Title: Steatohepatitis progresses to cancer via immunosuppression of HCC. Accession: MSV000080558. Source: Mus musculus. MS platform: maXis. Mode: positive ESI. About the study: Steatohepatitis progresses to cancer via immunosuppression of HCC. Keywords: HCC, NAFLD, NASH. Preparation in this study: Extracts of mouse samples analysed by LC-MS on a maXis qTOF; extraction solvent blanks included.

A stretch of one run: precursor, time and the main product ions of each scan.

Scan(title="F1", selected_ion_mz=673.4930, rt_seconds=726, mz=[95.083, 141.053, 152.064, 175.109, 175.130, 195.807, 206.071, 276.170, 279.233, 303.233, 327.256, 330.249, 331.256, 332.264, 346.253, 347.260, 353.214, 366.183, 371.293, 397.263, 402.271, 484.234, 609.496, 610.482, 611.485, 670.504, 671.515, 673.497], intensity=[3, 4, 3, 3, 3, 4, 3, 4, 3, 7, 4, 16, 13, 8, 5, 5, 4, 4, 4, 4, 4, 3, 5, 5, 4, 15, 42, 100])

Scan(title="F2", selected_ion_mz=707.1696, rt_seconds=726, mz=[101.070, 173.117, 180.140, 184.075, 186.111, 225.070, 297.082, 300.058, 355.067, 356.075, 359.025, 360.024, 361.281, 372.097, 373.098, 410.809, 415.238, 445.113, 537.400, 549.399, 565.470, 641.445, 673.000, 686.546, 703.536, 704.547, 705.525, 707.166], intensity=[2, 2, 2, 2, 2, 2, 3, 3, 2, 2, 2, 3, 2, 2, 3, 3, 2, 2, 2, 2, 2, 2, 2, 2, 5, 8, 10, 100])

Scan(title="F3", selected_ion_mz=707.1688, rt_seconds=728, mz=[132.105, 184.073, 223.066, 226.043, 268.985, 285.012, 286.016, 289.214, 299.064, 355.073, 356.073, 357.072, 359.036, 372.110, 373.099, 432.092, 445.126, 446.117, 447.123, 573.623, 609.481, 692.566, 693.570, 703.507, 703.545, 704.554, 705.509, 707.169], intensity=[1, 1, 2, 2, 1, 1, 2, 1, 4, 2, 2, 3, 3, 1, 2, 1, 1, 1, 1, 1, 1, 1, 1, 3, 3, 4, 4, 100])

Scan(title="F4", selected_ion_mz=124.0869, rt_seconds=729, mz=[89.893, 124.087], intensity=[4, 100])

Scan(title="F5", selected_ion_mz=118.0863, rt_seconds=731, mz=[75.055, 118.086], intensity=[7, 100])

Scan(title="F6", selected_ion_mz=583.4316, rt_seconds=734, mz=[95.084, 106.074, 119.082, 133.100, 197.156, 209.158, 221.164, 263.242, 275.201, 301.248, 307.256, 377.342, 397.358, 419.385, 471.334, 474.736, 479.099, 491.437, 527.489, 545.483, 546.491, 562.487, 567.466, 580.445, 580.711, 581.357, 581.451, 583.439], intensity=[13, 7, 10, 8, 6, 8, 6, 7, 10, 6, 5, 6, 5, 8, 6, 6, 6, 6, 6, 24, 8, 15, 6, 20, 6, 5, 95, 100])

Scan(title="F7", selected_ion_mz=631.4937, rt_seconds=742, mz=[95.085, 123.112, 139.111, 221.157, 227.790, 239.175, 263.163, 291.189, 295.263, 303.227, 307.264, 328.241, 330.253, 371.108, 459.388, 507.472, 514.460, 525.470, 526.478, 541.457, 560.511, 610.493, 611.508, 615.476, 627.495, 628.498, 629.507, 631.489], intensity=[7, 5, 3, 3, 3, 4, 7, 4, 3, 4, 4, 4, 7, 3, 4, 3, 3, 5, 3, 8, 4, 5, 3, 3, 9, 78, 48, 100])

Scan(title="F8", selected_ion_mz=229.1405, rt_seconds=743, mz=[130.923, 149.072, 184.894, 187.115, 197.083, 211.129, 224.038, 229.140], intensity=[9, 10, 5, 7, 7, 7, 6, 100])

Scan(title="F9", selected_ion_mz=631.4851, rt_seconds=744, mz=[109.102, 145.102, 171.106, 227.181, 262.224, 263.164, 279.237, 301.216, 302.216, 303.237, 324.200, 329.242, 406.155, 523.451, 523.474, 525.479, 541.454, 542.450, 609.490, 610.494, 611.494, 617.511, 627.497, 628.208, 628.421, 628.498, 629.506, 631.492], intensity=[3, 5, 3, 4, 3, 6, 3, 3, 3, 3, 3, 3, 3, 4, 4, 3, 5, 3, 4, 5, 5, 7, 16, 3, 5, 100, 62, 51])

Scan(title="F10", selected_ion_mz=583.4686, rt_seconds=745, mz=[112.125, 118.089, 119.085, 137.095, 145.102, 173.095, 209.153, 235.133, 235.216, 236.135, 239.172, 245.204, 305.173, 307.263, 391.267, 403.358, 422.371, 446.481, 473.440, 475.352, 483.377, 484.395, 523.444, 569.493, 570.497, 580.447, 581.454, 583.466], intensity=[2, 2, 2, 5, 2, 2, 2, 10, 2, 2, 2, 2, 2, 2, 2, 2, 2, 2, 2, 2, 2, 2, 4, 3, 2, 4, 19, 100])

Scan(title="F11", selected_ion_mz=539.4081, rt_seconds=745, mz=[80.887, 83.085, 121.103, 123.116, 137.134, 173.094, 191.103, 197.152, 202.098, 225.048, 243.137, 258.156, 259.160, 260.165, 264.330, 279.228, 282.279, 298.312, 300.297, 481.334, 482.340, 497.282, 503.417, 523.451, 525.466, 537.388, 537.528, 539.405], intensity=[6, 7, 7, 4, 4, 13, 7, 4, 5, 3, 5, 14, 8, 5, 4, 3, 11, 3, 6, 6, 5, 14, 4, 4, 10, 60, 8, 100])

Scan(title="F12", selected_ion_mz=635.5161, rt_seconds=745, mz=[95.086, 121.102, 123.116, 149.130, 237.187, 279.233, 307.273, 311.277, 328.249, 329.267, 389.342, 507.458, 519.428, 525.470, 526.474, 541.463, 542.464, 543.472, 544.476, 615.538, 617.516, 618.516, 632.439, 632.494, 633.147, 633.428, 633.507, 635.507], intensity=[8, 11, 8, 11, 9, 10, 8, 7, 9, 8, 7, 12, 7, 75, 38, 18, 14, 20, 16, 8, 30, 7, 9, 100, 21, 10, 98, 48])
